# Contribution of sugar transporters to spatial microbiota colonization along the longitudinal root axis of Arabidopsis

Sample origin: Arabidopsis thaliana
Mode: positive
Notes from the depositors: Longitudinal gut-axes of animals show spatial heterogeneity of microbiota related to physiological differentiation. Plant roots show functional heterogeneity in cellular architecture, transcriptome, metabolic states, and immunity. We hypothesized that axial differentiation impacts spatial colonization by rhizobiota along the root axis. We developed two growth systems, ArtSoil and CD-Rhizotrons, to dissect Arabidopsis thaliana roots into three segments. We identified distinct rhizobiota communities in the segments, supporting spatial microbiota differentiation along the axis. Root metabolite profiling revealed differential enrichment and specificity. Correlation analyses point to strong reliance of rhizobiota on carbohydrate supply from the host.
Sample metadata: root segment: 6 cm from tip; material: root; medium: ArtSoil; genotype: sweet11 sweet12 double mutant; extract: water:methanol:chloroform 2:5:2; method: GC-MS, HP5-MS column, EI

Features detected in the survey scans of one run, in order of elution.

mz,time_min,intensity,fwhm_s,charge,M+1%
429.1,15.13,2.8e3,2,-,-
355.0,15.13,2.5e3,3,-,-
415.0,15.13,1.4e3,3,-,-
505.1,15.13,1.1e3,2,1,33
357.0,15.13,1.0e3,2,-,-
431.0,15.13,9.9e2,2,1,38
189.0,15.17,1.2e3,3,-,-
218.0,15.17,1.5e3,3,-,-
217.1,15.17,5.5e3,3,-,-
361.1,15.17,2.0e3,2,1,36
204.0,15.17,1.5e3,7,-,-
219.0,15.17,1.3e3,3,1,25
333.1,15.32,1.2e3,3,-,-
319.1,15.33,1.4e3,3,-,-
243.1,15.33,1.4e3,2,-,-
189.0,15.33,3.1e3,2,-,-
305.1,15.33,1.7e3,3,-,-
143.0,15.33,1.3e3,3,-,-
435.1,15.33,9.3e2,2,1,43
361.1,15.33,2.9e3,2,1,32
221.0,15.33,1.5e3,5,-,-
332.1,15.33,9.9e2,2,-,-
292.0,15.33,9.3e2,4,-,-
129.0,15.34,4.0e3,2,-,-
231.0,15.34,1.5e3,2,-,-
169.0,15.34,1.4e3,2,-,-
271.0,15.34,1.0e3,2,-,-
190.1,15.34,9.5e2,2,-,-
157.0,15.34,1.4e3,3,-,-
203.0,15.34,1.1e3,2,-,-
291.1,15.39,1.4e3,2,-,-
235.0,15.43,1.1e3,1,-,-
249.0,15.43,1.1e3,2,-,-
221.0,15.43,1.4e3,4,-,-
175.1,15.44,2.6e3,2,-,-
161.1,15.44,2.6e3,2,-,-
193.0,15.44,1.5e3,2,-,-
218.1,15.44,1.5e3,2,-,-
219.0,15.44,1.2e3,4,-,-
159.0,15.44,9.8e2,2,-,-
292.1,15.44,9.3e2,3,-,-
237.1,15.44,5.9e3,2,1,24
333.1,15.44,3.4e3,2,1,27
348.2,15.44,3.3e3,2,1,27
203.1,15.44,2.0e3,2,-,-
235.1,15.44,1.6e3,1,-,-
279.1,15.44,1.5e3,3,1,26
173.0,15.44,1.2e3,2,-,-
187.0,15.44,1.1e3,2,-,-
251.0,15.44,9.8e2,2,-,-
201.1,15.44,2.1e3,5,-,-
423.2,15.44,2.0e3,2,1,39
382.2,15.44,1.8e3,2,1,41
277.1,15.44,1.4e3,2,-,-
263.1,15.44,1.4e3,3,-,-
291.1,15.44,1.1e3,3,-,-
305.1,15.44,9.4e2,2,1,32
189.0,15.45,1.2e3,2,-,-
222.0,15.45,9.4e2,3,-,-
211.0,15.46,3.1e3,2,1,16
340.0,15.46,1.5e3,1,-,-
243.0,15.47,2.2e3,2,1,25
311.1,15.50,1.1e3,2,1,29
230.0,15.52,9.0e2,5,-,-
88.0,15.52,1.1e3,3,-,-
116.0,15.52,5.8e3,2,-,-
161.0,15.53,3.7e3,2,1,18
118.0,15.53,2.1e3,2,-,-
361.1,15.54,1.5e3,2,-,-
160.1,15.54,2.9e3,2,-,-
262.1,15.54,9.7e2,2,-,-
374.2,15.54,1.5e3,2,1,34
104.0,15.54,1.3e3,5,-,-
144.0,15.54,9.4e2,3,-,-
284.1,15.54,9.0e2,2,-,-
229.0,15.55,2.1e3,2,-,-
157.0,15.55,1.7e3,3,-,-
190.0,15.55,1.1e3,3,-,-
293.1,15.55,5.4e3,2,-,-
307.1,15.55,3.3e3,2,1,28
359.1,15.55,2.4e3,2,1,32
435.1,15.55,1.4e3,3,1,44
245.0,15.55,1.0e3,2,-,-
220.0,15.55,9.6e2,2,-,-
291.1,15.55,9.3e2,2,-,-
278.0,15.55,8.8e2,2,-,-
333.1,15.55,6.9e3,2,-,-
189.0,15.55,3.6e3,2,-,-
294.1,15.55,2.9e3,2,-,-
204.1,15.55,2.8e3,2,-,-
334.1,15.55,2.7e3,2,-,-
433.2,15.55,2.5e3,2,1,34
331.1,15.55,1.7e3,2,-,-
191.0,15.56,2.4e3,5,-,-
277.1,15.56,2.3e3,3,-,-
335.0,15.56,1.2e3,2,1,33
345.0,15.56,9.1e2,2,-,-
297.0,15.57,1.4e3,3,-,-
281.0,15.58,3.2e3,3,1,27
296.0,15.58,1.4e3,2,-,-
355.0,15.58,1.3e3,2,1,30
221.1,15.58,6.3e3,2,1,25
295.1,15.58,3.2e3,2,-,-
369.0,15.58,1.4e3,2,-,-
140.0,15.60,2.5e3,2,-,-
246.0,15.61,1.1e3,2,-,-
115.0,15.63,3.4e3,3,-,-
88.0,15.63,1.6e3,2,-,-
102.0,15.63,1.3e3,3,-,-
114.0,15.63,9.5e2,2,-,-
112.1,15.63,5.0e3,2,-,-
157.0,15.63,4.3e3,1,-,-
283.2,15.63,4.0e3,2,1,27
87.0,15.63,3.2e3,2,-,-
68.0,15.63,2.9e3,2,-,-
182.1,15.63,2.2e3,2,-,-
113.0,15.63,2.0e3,2,-,-
110.0,15.63,2.0e3,3,-,-
155.0,15.63,1.8e3,2,-,-
141.0,15.63,1.4e3,2,-,-
158.0,15.63,1.3e3,2,-,-
163.0,15.63,1.2e3,2,-,-
142.0,15.63,1.2e3,6,-,-
169.0,15.63,1.1e3,2,-,-
177.0,15.63,1.1e3,2,-,-
181.0,15.63,1.0e3,2,-,-
175.0,15.63,1.0e3,2,-,-
200.0,15.63,9.7e2,1,-,-
89.0,15.63,6.9e3,2,-,-
299.2,15.63,6.0e3,2,1,31
85.1,15.63,6.0e3,2,-,-
227.1,15.63,6.0e3,2,1,23
188.1,15.63,5.9e3,2,-,-
99.1,15.63,5.7e3,2,-,-
173.1,15.63,5.1e3,1,-,-
70.1,15.63,5.0e3,2,-,-
213.1,15.63,4.9e3,1,1,19
241.1,15.63,4.7e3,2,1,21
215.1,15.63,4.7e3,2,-,-
101.0,15.63,4.4e3,2,-,-
93.0,15.63,4.1e3,2,-,-
96.0,15.63,3.6e3,2,-,-
121.1,15.63,3.4e3,2,-,-
195.1,15.63,3.4e3,2,-,-
199.1,15.63,3.4e3,2,-,-
174.1,15.63,3.3e3,2,-,-
327.2,15.63,3.3e3,2,-,-
230.1,15.63,2.9e3,2,-,-
154.1,15.63,2.9e3,2,-,-
82.0,15.63,2.9e3,2,-,-
91.0,15.63,2.8e3,3,-,-
255.1,15.63,2.7e3,2,1,24
125.1,15.63,2.7e3,2,-,-
123.1,15.63,2.6e3,2,-,-
153.1,15.63,1.8e3,2,-,-
139.1,15.63,1.7e3,2,-,-
216.1,15.63,1.6e3,3,-,-
90.0,15.63,1.3e3,2,-,-
167.0,15.63,1.3e3,2,-,-
297.1,15.63,1.2e3,2,-,-
150.9,15.63,1.2e3,4,-,-
231.1,15.63,1.2e3,2,-,-
65.0,15.63,1.1e3,2,-,-
239.1,15.63,9.2e2,2,-,-
135.1,15.64,4.6e3,2,1,16
107.0,15.64,4.0e3,3,-,-
209.1,15.64,2.9e3,1,-,-
86.0,15.64,2.9e3,2,-,-
311.2,15.64,2.3e3,2,-,-
196.1,15.64,1.5e3,2,-,-
168.0,15.64,1.4e3,2,-,-
94.0,15.64,1.1e3,2,-,-
238.1,15.64,9.2e2,2,-,-
361.1,15.64,1.2e3,3,-,-
108.0,15.64,1.0e3,6,-,-
282.1,15.70,4.7e3,2,1,33
238.1,15.70,2.0e3,2,1,25
205.1,15.70,2.4e3,4,-,-
169.1,15.70,1.6e3,2,-,-
333.1,15.71,2.7e3,2,1,36
305.1,15.71,2.5e3,3,-,-
319.1,15.71,2.3e3,3,1,30
292.1,15.71,2.1e3,2,-,-
306.1,15.71,9.0e2,3,-,-
201.1,15.73,1.8e3,3,-,-
264.0,15.73,1.4e3,2,-,-
206.0,15.73,1.2e3,3,-,-
204.0,15.74,3.8e3,2,-,-
234.0,15.74,2.4e3,2,-,-
220.0,15.74,1.2e3,2,-,-
107.0,15.76,1.5e3,3,-,-
259.0,15.80,1.1e3,2,-,-
102.0,15.87,1.3e3,4,-,-
156.0,15.88,3.4e3,2,-,-
155.0,15.88,1.9e3,2,-,-
128.0,15.88,1.8e3,3,-,-
354.1,15.89,2.3e3,2,-,-
355.0,15.89,1.2e3,2,1,38
333.1,15.92,1.6e3,2,1,27
115.9,15.93,1.9e3,3,-,-
244.0,15.93,1.2e3,2,-,-
174.0,15.93,1.2e3,3,-,-
101.0,15.94,2.9e3,2,-,-
173.0,15.94,1.9e3,2,-,-
171.0,15.94,1.7e3,4,-,-
188.0,15.94,1.5e3,2,-,-
172.0,15.94,1.3e3,2,-,-
186.0,15.94,8.8e2,2,-,-
100.0,15.94,5.2e3,3,-,-
359.1,15.94,2.9e3,2,1,34
374.1,15.94,2.2e3,2,1,38
99.0,15.95,1.1e3,3,-,-
102.1,15.95,1.0e3,1,-,-
129.0,16.00,2.7e3,4,-,-
84.0,16.00,1.0e3,6,-,-
260.0,16.00,1.1e3,2,-,-
257.0,16.00,1.0e3,2,-,-
227.0,16.00,8.8e2,2,-,-
159.0,16.00,5.2e3,2,1,18
243.1,16.00,4.2e3,2,-,-
244.0,16.00,1.3e3,2,-,-
186.0,16.00,1.0e3,2,-,-
186.9,16.02,1.7e3,2,-,-
219.0,16.04,2.2e3,3,-,-
218.1,16.05,6.7e3,2,-,-
309.0,16.05,1.2e3,2,-,-
308.1,16.05,2.8e3,2,-,-
220.0,16.05,9.2e2,3,-,-
323.0,16.07,8.8e2,2,-,-
307.0,16.08,9.6e2,5,-,-
322.0,16.09,1.1e3,4,-,-
156.9,16.09,9.6e2,4,-,-
217.1,16.09,6.7e3,9,-,-
319.1,16.09,1.4e3,5,-,-
331.0,16.10,9.4e2,4,-,-
169.0,16.10,1.2e3,2,-,-
271.0,16.10,1.1e3,2,1,21
219.9,16.10,9.3e2,1,-,-
361.1,16.11,3.8e3,2,1,37
191.0,16.12,3.9e3,3,1,20
327.1,16.16,1.1e3,3,-,-
245.0,16.23,9.3e2,3,-,-
215.0,16.23,1.0e3,3,-,-
406.1,16.24,1.1e3,2,-,-
206.0,16.24,1.9e3,3,-,-
419.1,16.24,1.4e3,2,1,43
203.0,16.24,1.4e3,3,-,-
317.1,16.24,1.3e3,2,-,-
367.1,16.24,6.9e3,2,1,39
291.1,16.24,5.6e3,2,1,32
393.2,16.24,4.7e3,2,1,36
189.0,16.24,2.6e3,3,-,-
441.1,16.24,2.2e3,2,1,47
456.2,16.24,2.0e3,2,1,45
243.0,16.24,1.8e3,3,-,-
177.0,16.24,1.7e3,3,-,-
230.0,16.24,1.6e3,2,-,-
190.0,16.24,1.6e3,2,-,-
161.0,16.24,1.5e3,2,-,-
309.1,16.24,1.1e3,1,-,-
231.0,16.24,1.0e3,3,-,-
382.1,16.24,9.6e2,2,-,-
145.0,16.24,9.6e2,6,-,-
205.1,16.25,4.9e3,3,-,-
293.1,16.25,3.5e3,2,1,22
222.0,16.25,2.7e3,3,-,-
343.0,16.25,1.9e3,2,-,-
157.0,16.25,1.2e3,3,-,-
392.1,16.25,8.9e2,1,-,-
142.0,16.25,8.9e2,2,-,-
267.0,16.25,3.8e3,2,1,26
507.2,16.25,3.3e3,2,1,49
143.0,16.25,2.5e3,3,-,-
113.0,16.25,9.1e2,4,-,-
417.1,16.25,8.8e2,3,1,39
223.0,16.26,1.6e3,3,-,-
295.0,16.26,1.5e3,3,-,-
429.1,16.26,2.4e3,2,1,41
415.0,16.26,1.5e3,2,-,-
326.9,16.26,1.2e3,3,-,-
341.0,16.26,2.7e3,2,1,38
503.1,16.26,1.8e3,2,1,40
400.9,16.27,1.2e3,2,-,-
358.1,16.27,2.4e3,2,1,24
232.0,16.27,3.1e3,2,-,-
233.0,16.27,9.4e2,2,-,-
132.0,16.35,2.8e3,3,-,-
327.2,16.36,3.7e3,2,1,26
128.9,16.36,1.9e3,3,-,-
145.0,16.36,1.6e3,2,-,-
156.9,16.43,1.1e3,2,-,-
206.0,16.44,9.8e2,2,-,-
85.0,16.44,8.9e2,2,-,-
319.1,16.44,5.6e3,2,1,32
205.0,16.44,3.3e3,2,-,-
217.0,16.44,2.8e3,3,-,-
83.0,16.44,1.0e3,3,-,-
104.0,16.45,9.0e2,7,-,-
357.0,16.46,1.2e3,2,-,-
290.1,16.48,2.1e3,2,-,-
221.0,16.55,1.3e3,3,-,-
204.0,16.55,1.1e3,3,-,-
155.0,16.59,2.1e3,3,-,-
111.0,16.59,1.7e3,2,-,-
215.0,16.59,1.1e3,2,-,-
231.1,16.59,8.9e2,3,-,-
157.1,16.59,4.9e3,2,1,17
139.0,16.59,3.0e3,2,1,15
229.1,16.59,1.6e3,2,-,-
125.0,16.59,1.4e3,2,-,-
83.0,16.59,1.3e3,4,-,-
143.0,16.59,1.2e3,2,-,-
247.1,16.60,1.1e3,2,1,25
108.0,16.60,1.0e3,4,-,-
205.0,16.60,1.1e3,9,-,-
319.1,16.64,1.7e3,4,-,-
257.1,16.65,8.9e2,3,-,-
111.1,16.67,1.2e3,2,-,-
295.0,16.68,2.2e3,2,-,-
221.0,16.68,4.1e3,2,-,-
369.1,16.68,1.6e3,2,1,37
222.0,16.68,1.1e3,2,-,-
296.0,16.69,1.1e3,2,-,-
83.1,16.69,2.3e3,3,-,-
201.1,16.69,1.2e3,2,-,-
139.1,16.70,4.0e3,2,1,13
97.0,16.70,3.4e3,3,-,-
111.0,16.70,2.4e3,3,-,-
108.0,16.70,1.5e3,3,-,-
215.1,16.70,1.2e3,3,-,-
113.0,16.70,1.1e3,6,-,-
247.1,16.70,1.1e3,3,-,-
255.0,16.70,9.5e2,2,-,-
155.0,16.70,3.5e3,3,-,-
229.1,16.70,2.4e3,3,-,-
125.0,16.70,1.4e3,3,-,-
156.0,16.70,9.1e2,3,-,-
231.1,16.70,1.6e3,3,-,-
143.0,16.70,1.3e3,4,-,-
283.0,16.70,1.1e3,3,-,-
109.0,16.70,9.6e2,6,-,-
213.1,16.70,9.3e2,3,-,-
218.0,16.75,1.6e3,4,-,-
221.0,16.78,1.8e3,2,-,-
299.1,16.82,1.1e3,1,-,-
83.0,16.86,3.1e3,2,-,-
99.0,16.86,1.0e3,2,-,-
97.0,16.86,3.5e3,4,-,-
121.0,16.86,2.6e3,2,-,-
155.0,16.86,2.4e3,2,-,-
123.1,16.86,2.2e3,2,-,-
229.1,16.86,2.0e3,2,-,-
139.1,16.86,2.0e3,3,-,-
111.0,16.86,1.9e3,2,-,-
220.1,16.86,1.7e3,2,-,-
122.1,16.86,1.3e3,2,-,-
151.0,16.86,1.2e3,2,-,-
201.1,16.86,1.1e3,2,-,-
179.0,16.86,1.1e3,2,-,-
81.0,16.86,6.4e3,2,-,-
67.0,16.86,5.8e3,2,-,-
157.1,16.86,5.5e3,2,1,12
95.1,16.86,4.7e3,2,-,-
96.0,16.86,4.4e3,2,-,-
262.2,16.86,4.2e3,2,1,23
150.1,16.86,3.8e3,2,-,-
83.1,16.86,3.5e3,2,-,-
109.0,16.86,3.3e3,2,-,-
82.0,16.86,3.1e3,2,-,-
135.1,16.86,3.1e3,2,-,-
68.1,16.86,2.5e3,2,-,-
178.1,16.86,2.3e3,1,-,-
110.0,16.86,2.3e3,4,-,-
124.1,16.86,1.5e3,2,-,-
137.0,16.86,1.2e3,2,-,-
231.1,16.86,1.2e3,2,-,-
138.0,16.86,1.1e3,2,-,-
163.0,16.86,1.1e3,2,-,-
136.1,16.87,2.2e3,2,-,-
164.1,16.87,1.7e3,2,-,-
118.0,16.87,1.3e3,7,-,-
222.1,16.89,1.4e3,2,-,-
340.2,16.89,2.3e3,2,-,-
264.1,16.89,1.4e3,1,-,-
180.1,16.89,9.4e2,2,-,-
84.0,16.90,1.6e3,8,-,-
160.1,16.91,2.2e3,2,-,-
402.3,16.91,1.5e3,2,1,34
68.0,16.91,1.2e3,3,-,-
85.0,16.91,1.1e3,6,-,-
95.1,16.92,5.9e3,2,-,-
108.1,16.92,3.9e3,2,-,-
80.0,16.92,3.6e3,2,-,-
173.0,16.92,1.3e3,2,-,-
161.0,16.92,1.1e3,2,-,-
92.0,16.92,9.6e2,3,-,-
175.0,16.92,9.2e2,3,-,-
93.0,16.92,5.1e3,2,-,-
107.0,16.92,4.1e3,2,-,-
91.0,16.92,3.2e3,2,-,-
